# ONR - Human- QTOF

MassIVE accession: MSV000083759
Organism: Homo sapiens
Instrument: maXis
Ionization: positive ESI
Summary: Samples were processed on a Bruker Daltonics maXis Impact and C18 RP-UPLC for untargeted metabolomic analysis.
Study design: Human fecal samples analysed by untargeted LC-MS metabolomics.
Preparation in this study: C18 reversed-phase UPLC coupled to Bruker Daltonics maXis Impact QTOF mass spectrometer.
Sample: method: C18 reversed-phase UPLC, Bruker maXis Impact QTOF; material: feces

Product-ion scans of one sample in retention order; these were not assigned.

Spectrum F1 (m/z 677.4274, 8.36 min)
{"peak_list": [[677.426, 100], [675.440, 83], [674.428, 31], [561.337, 11], [563.358, 10], [171.100, 9], [227.124, 9], [319.152, 9], [493.325, 9], [491.334, 8], [559.320, 8], [365.230, 8], [149.131, 8], [245.137, 8]]}

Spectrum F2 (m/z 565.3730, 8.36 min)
{"peak_list": [[565.370, 100], [563.360, 75], [562.419, 22], [562.339, 13], [107.085, 9], [310.309, 9], [321.242, 8], [125.097, 8], [195.101, 8], [449.278, 6], [281.297, 6], [95.086, 6], [189.125, 6], [282.281, 6]]}

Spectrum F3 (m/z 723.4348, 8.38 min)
{"peak_list": [[723.436, 100], [721.449, 56], [720.463, 20], [535.326, 15], [353.194, 11], [393.224, 8], [227.129, 5], [171.103, 4], [536.336, 4], [719.461, 4], [579.324, 4], [719.417, 4], [533.341, 4], [137.098, 4]]}

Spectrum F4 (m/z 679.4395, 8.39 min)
{"peak_list": [[677.428, 100], [679.438, 75], [676.400, 26], [676.451, 26], [227.127, 19], [439.231, 9], [97.102, 9], [123.041, 8], [163.111, 8], [213.112, 7], [149.097, 7], [561.328, 7], [125.098, 7], [140.070, 7]]}

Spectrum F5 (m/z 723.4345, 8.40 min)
{"peak_list": [[723.433, 100], [721.507, 69], [721.452, 63], [720.438, 28], [353.194, 19], [535.329, 11], [579.324, 7], [125.095, 6], [719.484, 5], [536.323, 5], [189.115, 4], [351.220, 4], [415.236, 4], [149.133, 4]]}

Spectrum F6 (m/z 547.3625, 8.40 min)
{"peak_list": [[547.363, 100], [545.404, 45], [545.350, 37], [375.175, 5], [135.117, 4], [227.126, 4], [233.113, 3], [107.085, 3], [251.200, 3], [97.104, 3], [269.234, 3], [435.270, 3], [249.117, 3], [544.328, 3]]}

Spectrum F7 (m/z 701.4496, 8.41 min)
{"peak_list": [[699.444, 100], [227.128, 83], [371.242, 62], [171.102, 61], [189.113, 57], [513.343, 45], [369.230, 43], [698.437, 40], [125.097, 32], [97.103, 29], [107.088, 28], [683.453, 28], [539.328, 26], [245.142, 23]]}

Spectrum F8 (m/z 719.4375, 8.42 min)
{"peak_list": [[719.437, 100], [717.449, 46], [716.455, 17], [227.127, 12], [308.294, 11], [353.194, 10], [716.411, 8], [531.335, 7], [533.344, 6], [535.357, 6], [249.148, 5], [317.169, 4], [536.338, 4], [171.099, 4]]}

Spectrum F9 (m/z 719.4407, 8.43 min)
{"peak_list": [[719.441, 100], [717.455, 48], [716.438, 15], [319.225, 9], [531.334, 8], [437.216, 8], [125.096, 7], [308.298, 7], [419.244, 7], [249.109, 6], [545.344, 6], [535.325, 5], [227.125, 5], [305.188, 5]]}

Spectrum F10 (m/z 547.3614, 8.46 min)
{"peak_list": [[547.364, 100], [545.349, 22], [545.404, 15], [151.074, 3], [313.276, 3], [97.104, 3], [123.080, 2], [171.104, 2], [321.239, 2], [179.071, 2], [249.152, 2], [271.119, 2], [289.130, 2], [319.225, 2]]}

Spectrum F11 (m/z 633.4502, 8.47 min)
{"peak_list": [[633.456, 100], [631.418, 40], [630.406, 11], [333.168, 6], [95.085, 5], [163.113, 4], [317.177, 4], [353.231, 3], [107.085, 3], [363.217, 3], [209.119, 2], [191.105, 2], [415.240, 2], [325.154, 2]]}

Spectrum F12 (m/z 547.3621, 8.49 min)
{"peak_list": [[547.363, 100], [545.404, 73], [545.350, 34], [125.095, 4], [401.226, 4], [151.076, 4], [321.237, 3], [249.111, 3], [544.340, 3]]}

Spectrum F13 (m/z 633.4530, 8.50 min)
{"peak_list": [[633.456, 100], [631.418, 53], [630.406, 9], [333.168, 7], [630.369, 6], [151.115, 5], [334.173, 4], [123.080, 4], [163.073, 3], [295.153, 3], [461.327, 3], [287.178, 3], [391.334, 3], [337.165, 3]]}

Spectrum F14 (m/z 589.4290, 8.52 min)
{"peak_list": [[589.428, 100], [411.363, 57], [317.174, 29], [412.368, 20], [587.551, 18], [587.364, 16], [227.126, 11], [443.265, 9], [125.096, 8], [171.100, 7], [399.271, 7], [201.147, 4], [586.391, 4], [97.102, 4]]}

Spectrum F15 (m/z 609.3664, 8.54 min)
{"peak_list": [[609.364, 100], [607.411, 19], [607.389, 17], [393.227, 14], [421.258, 12], [465.245, 10], [239.127, 9], [606.393, 6], [606.443, 5], [371.235, 5], [127.111, 5], [125.098, 4], [211.098, 4], [283.263, 4]]}

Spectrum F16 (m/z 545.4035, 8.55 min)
{"peak_list": [[545.404, 100], [543.335, 14], [133.102, 5], [383.296, 3], [109.100, 3], [95.085, 3], [121.100, 3], [83.086, 2], [263.197, 2], [275.128, 2], [227.130, 2], [111.081, 2], [193.122, 2], [197.120, 2]]}

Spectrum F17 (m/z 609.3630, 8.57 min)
{"peak_list": [[609.366, 100], [607.393, 34], [393.225, 19], [606.408, 18], [421.258, 15], [465.243, 12], [239.129, 10], [307.187, 7], [399.271, 6], [179.106, 6], [127.111, 6], [135.080, 5], [547.357, 5], [211.092, 5]]}

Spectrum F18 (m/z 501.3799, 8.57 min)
{"peak_list": [[501.379, 100], [499.377, 10], [95.088, 5], [484.345, 3], [499.307, 3], [209.107, 2], [293.211, 2], [446.306, 2], [498.282, 2], [173.133, 2], [189.096, 2], [207.097, 2], [485.336, 2], [223.096, 2]]}

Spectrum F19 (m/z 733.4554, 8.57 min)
{"peak_list": [[733.452, 100], [731.460, 36], [730.466, 10], [545.356, 10], [437.222, 8], [546.349, 6], [319.224, 4], [349.220, 4], [393.225, 3], [333.204, 3], [547.352, 3], [171.103, 3], [227.128, 3], [283.165, 3]]}

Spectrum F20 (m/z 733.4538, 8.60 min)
{"peak_list": [[733.454, 100], [731.444, 27], [545.347, 14], [730.451, 8], [437.215, 8], [319.225, 6], [546.355, 4], [547.361, 4], [227.126, 4], [123.080, 3], [283.175, 3], [433.227, 3], [225.109, 3], [125.096, 2]]}

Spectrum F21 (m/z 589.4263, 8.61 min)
{"peak_list": [[589.429, 100], [317.173, 28], [587.360, 18], [587.551, 18], [587.415, 12], [153.095, 4], [199.153, 4], [107.084, 4], [95.087, 3], [318.172, 3], [586.384, 3], [586.340, 3], [263.164, 3], [531.407, 3]]}

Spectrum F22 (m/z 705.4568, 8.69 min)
{"peak_list": [[705.450, 100], [703.441, 84], [702.448, 37], [227.133, 11], [547.353, 11], [545.341, 10], [379.208, 10], [123.044, 9], [591.396, 8], [703.335, 8], [275.197, 8], [97.102, 7], [519.364, 7], [405.210, 7]]}

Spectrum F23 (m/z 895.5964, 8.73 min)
{"peak_list": [[895.600, 100], [893.560, 19], [892.574, 9], [891.570, 4], [227.128, 4], [337.199, 2], [189.111, 2], [891.498, 2], [201.165, 2], [509.358, 2], [179.107, 2], [589.338, 2]]}

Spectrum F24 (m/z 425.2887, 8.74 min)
{"peak_list": [[425.289, 100], [181.085, 10], [135.117, 10], [107.086, 9], [149.131, 7], [177.165, 6], [81.070, 6]]}

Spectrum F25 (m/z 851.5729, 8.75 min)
{"peak_list": [[851.573, 100], [849.551, 12], [849.513, 12], [848.543, 6], [847.593, 2], [413.318, 2], [291.192, 2], [227.128, 2], [153.092, 2], [275.200, 1], [673.449, 1], [179.110, 1], [239.130, 1], [847.518, 1]]}

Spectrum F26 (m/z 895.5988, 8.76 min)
{"peak_list": [[895.598, 100], [893.534, 21], [892.531, 11], [891.551, 8], [227.129, 6], [891.607, 4], [397.225, 4], [522.354, 3], [735.416, 3], [245.132, 3], [829.522, 3], [859.536, 3], [357.275, 3], [614.323, 3]]}

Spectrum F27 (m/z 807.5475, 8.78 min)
{"peak_list": [[807.548, 100], [805.511, 8], [804.522, 4], [805.021, 2], [790.518, 1], [803.499, 1], [125.097, 1], [769.432, 1], [790.467, 1], [211.147, 1], [227.130, 1], [295.152, 1], [201.152, 1], [337.170, 1]]}

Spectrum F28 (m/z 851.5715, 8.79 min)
{"peak_list": [[851.573, 100], [849.529, 20], [848.537, 7], [847.571, 4], [847.521, 4], [521.345, 3], [97.069, 2], [197.114, 2], [335.185, 2], [381.227, 2], [125.098, 2], [833.534, 2], [397.222, 2], [407.288, 2]]}

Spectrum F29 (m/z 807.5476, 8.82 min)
{"peak_list": [[807.546, 100], [805.550, 11], [805.494, 8], [804.535, 5], [804.485, 3], [227.129, 2], [109.103, 2], [81.072, 1], [381.213, 1], [147.078, 1], [567.335, 1], [151.075, 1], [619.391, 1], [581.331, 1]]}

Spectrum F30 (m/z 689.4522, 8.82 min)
{"peak_list": [[689.448, 100], [687.442, 46], [227.128, 10], [686.433, 9], [109.101, 7], [149.129, 6], [195.097, 5], [245.139, 5], [233.080, 4], [317.168, 4], [220.096, 4], [109.062, 4], [651.447, 4], [139.111, 4]]}

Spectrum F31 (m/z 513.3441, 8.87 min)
{"peak_list": [[513.343, 100], [275.109, 16], [511.348, 7], [510.353, 4], [256.264, 3], [455.333, 3], [107.086, 3], [199.149, 3], [283.267, 3], [155.107, 3], [125.096, 2], [281.139, 2], [276.112, 2], [95.086, 2]]}

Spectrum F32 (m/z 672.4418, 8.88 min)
{"peak_list": [[672.436, 100], [283.264, 22], [669.430, 15], [670.435, 6], [125.097, 5], [284.266, 3], [213.112, 3], [427.360, 3], [177.126, 3], [191.108, 3], [175.102, 3], [215.142, 3], [559.387, 3], [357.242, 3]]}

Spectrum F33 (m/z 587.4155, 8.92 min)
{"peak_list": [[587.416, 100], [585.410, 5], [585.379, 3], [584.391, 3], [317.170, 3], [584.888, 2], [172.075, 2], [303.226, 2], [237.109, 2], [155.107, 1], [125.098, 1], [397.215, 1], [568.405, 1], [123.119, 1]]}

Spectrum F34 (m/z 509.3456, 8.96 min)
{"peak_list": [[509.349, 100], [507.342, 41], [506.355, 19], [197.080, 9], [95.085, 6], [445.326, 6], [225.112, 5], [203.176, 5], [446.333, 5], [121.098, 5], [123.046, 5], [161.132, 5], [256.265, 5], [137.132, 5]]}

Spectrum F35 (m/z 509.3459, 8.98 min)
{"peak_list": [[509.345, 100], [507.362, 20], [507.336, 16], [506.359, 10], [207.137, 3], [197.075, 3], [97.103, 2], [257.251, 2], [133.100, 2], [123.083, 2], [189.130, 2], [143.084, 2], [209.082, 2], [314.268, 2]]}

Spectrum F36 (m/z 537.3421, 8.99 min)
{"peak_list": [[537.346, 100], [535.358, 51], [263.165, 28], [211.096, 28], [393.230, 24], [327.256, 17], [197.080, 11], [534.392, 10], [181.082, 10], [125.095, 8], [227.126, 8], [91.060, 8], [283.187, 7], [109.102, 7]]}

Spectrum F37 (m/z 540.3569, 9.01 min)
{"peak_list": [[540.358, 100], [537.341, 26], [355.071, 24], [538.340, 13], [211.096, 12], [285.012, 11], [538.377, 10], [223.068, 9], [299.062, 7], [327.254, 7], [266.999, 6], [121.099, 6], [179.103, 6], [107.086, 6]]}

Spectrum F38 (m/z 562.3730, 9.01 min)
{"peak_list": [[562.371, 100], [559.132, 60], [560.131, 54], [559.421, 42], [282.279, 36], [310.312, 35], [560.410, 11], [311.313, 10], [327.334, 9], [281.298, 8], [311.221, 6], [137.059, 5], [81.071, 5], [161.092, 5]]}

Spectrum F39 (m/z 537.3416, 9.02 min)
{"peak_list": [[537.349, 100], [535.359, 99], [355.071, 52], [263.161, 47], [285.009, 43], [223.064, 24], [225.045, 22], [299.062, 22], [267.002, 21], [211.093, 19], [281.052, 18], [356.066, 16], [535.283, 16], [253.105, 14]]}

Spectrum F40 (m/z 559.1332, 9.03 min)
{"peak_list": [[559.129, 100], [557.375, 12], [261.147, 12], [557.455, 7], [311.223, 6], [95.087, 6], [131.086, 5], [165.095, 5], [279.232, 5], [411.361, 5], [233.113, 5], [191.105, 5], [223.091, 5], [183.070, 5]]}

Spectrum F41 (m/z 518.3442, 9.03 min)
{"peak_list": [[518.343, 100], [515.389, 66], [516.392, 26], [515.334, 8], [211.096, 7], [209.078, 7], [121.103, 7], [483.383, 6], [245.188, 6], [135.079, 5]]}

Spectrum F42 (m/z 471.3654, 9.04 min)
{"peak_list": [[471.368, 100], [469.327, 8], [187.033, 7], [153.090, 6], [123.042, 4], [469.277, 4], [149.095, 3], [147.112, 3]]}

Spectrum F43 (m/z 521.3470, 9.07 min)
{"peak_list": [[521.347, 100], [519.366, 54], [211.094, 24], [518.345, 20], [313.274, 14], [209.080, 10], [518.855, 9], [212.100, 6], [267.117, 6], [314.277, 5], [140.067, 5], [163.076, 4], [263.126, 3], [81.071, 3]]}

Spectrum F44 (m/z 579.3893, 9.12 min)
{"peak_list": [[579.389, 100], [577.408, 64], [545.341, 34], [576.399, 27], [267.117, 11], [577.324, 10], [423.236, 9], [323.145, 8], [209.078, 8], [233.072, 7], [151.112, 5], [523.360, 5], [313.271, 5], [133.099, 5]]}

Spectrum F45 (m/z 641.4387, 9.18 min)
{"peak_list": [[641.438, 100], [283.265, 41], [311.294, 38], [638.445, 35], [639.447, 21], [140.068, 16], [638.610, 12], [295.148, 11], [317.171, 10], [341.163, 9], [523.367, 9], [639.331, 8], [157.084, 8], [171.101, 7]]}

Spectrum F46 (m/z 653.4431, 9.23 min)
{"peak_list": [[653.441, 100], [651.415, 21], [465.335, 10], [211.094, 8], [650.445, 8], [609.452, 3], [362.170, 3], [171.100, 2], [353.242, 2], [319.185, 2], [283.254, 2], [119.088, 2], [191.066, 2], [483.260, 1]]}

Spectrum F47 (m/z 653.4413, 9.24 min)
{"peak_list": [[653.441, 100], [651.446, 16], [651.407, 14], [211.096, 11], [465.334, 11], [650.446, 7], [650.417, 6], [609.439, 4], [610.453, 4], [209.081, 3], [619.448, 3], [381.348, 3], [362.169, 3], [212.100, 2]]}

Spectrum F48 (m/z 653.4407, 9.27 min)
{"peak_list": [[653.438, 100], [651.442, 32], [211.095, 21], [650.440, 21], [465.336, 17], [109.101, 7], [610.464, 7], [209.076, 6], [133.101, 6], [153.092, 5], [573.437, 5], [125.096, 5], [139.073, 5], [123.042, 5]]}

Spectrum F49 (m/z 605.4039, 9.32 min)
{"peak_list": [[605.405, 100], [603.426, 24], [603.388, 19], [449.321, 16], [602.451, 7], [177.091, 6], [283.262, 6], [450.330, 6], [543.427, 6], [197.079, 5], [110.105, 4], [306.177, 4], [603.305, 4], [255.226, 3]]}

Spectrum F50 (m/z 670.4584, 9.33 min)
{"peak_list": [[670.458, 100], [311.295, 15], [667.433, 14], [668.428, 9], [312.296, 8], [668.487, 7], [283.259, 7], [227.130, 5], [668.622, 4], [149.096, 4], [269.135, 3], [479.337, 3], [533.349, 3], [453.352, 3]]}

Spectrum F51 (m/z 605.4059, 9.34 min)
{"peak_list": [[605.405, 100], [603.419, 29], [449.322, 14], [602.503, 5], [195.102, 5], [602.417, 4], [135.083, 4], [349.158, 4], [237.144, 4], [167.109, 4], [450.317, 4]]}

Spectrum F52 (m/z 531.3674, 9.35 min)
{"peak_list": [[531.365, 100], [529.409, 33], [529.357, 12], [195.099, 7], [263.161, 6], [163.073, 5], [107.089, 5], [233.118, 4]]}

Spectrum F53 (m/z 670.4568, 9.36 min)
{"peak_list": [[670.458, 100], [311.295, 19], [667.423, 14], [312.299, 6], [668.417, 5], [668.464, 5], [637.441, 5], [425.345, 4], [635.433, 4], [283.264, 4], [121.103, 3], [633.403, 3], [171.103, 3], [121.065, 3]]}

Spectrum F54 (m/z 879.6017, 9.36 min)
{"peak_list": [[879.602, 100], [877.570, 7], [876.559, 4], [876.607, 3], [229.142, 2], [159.116, 2], [125.096, 2], [381.354, 1], [226.950, 1], [251.124, 1], [691.468, 1], [872.023, 1]]}

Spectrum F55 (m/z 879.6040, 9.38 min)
{"peak_list": [[879.603, 100], [877.581, 8], [876.571, 5], [877.505, 3], [181.084, 3], [875.570, 2], [267.121, 2], [211.091, 2], [353.187, 2], [414.312, 2]]}

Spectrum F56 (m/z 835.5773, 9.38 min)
{"peak_list": [[835.577, 100], [833.573, 5], [833.516, 5], [832.525, 3], [832.594, 2], [141.091, 1], [311.144, 1], [161.096, 1], [283.281, 1]]}

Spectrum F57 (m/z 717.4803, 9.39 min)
{"peak_list": [[717.477, 100], [715.472, 28], [714.468, 10], [659.470, 7], [123.042, 7], [171.105, 6], [145.099, 5], [313.271, 4], [715.958, 4], [419.241, 4], [267.119, 4], [285.127, 4], [697.511, 4]]}

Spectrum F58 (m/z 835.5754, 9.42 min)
{"peak_list": [[835.574, 100], [833.526, 9], [832.534, 5], [505.340, 3], [197.078, 2], [123.118, 2], [149.096, 2], [125.094, 2], [140.070, 2]]}

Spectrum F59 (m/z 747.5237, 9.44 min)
{"peak_list": [[747.525, 100], [745.490, 3], [745.442, 2], [744.486, 1], [177.088, 1], [409.216, 1], [731.512, 1], [505.347, 1], [701.457, 1], [311.291, 1], [329.173, 1], [421.266, 1], [205.083, 1]]}

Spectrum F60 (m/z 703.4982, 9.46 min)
{"peak_list": [[703.498, 100], [701.499, 3], [699.970, 3], [700.477, 2], [700.987, 2], [181.085, 1], [227.129, 1], [459.333, 1], [401.231, 1], [699.479, 1]]}
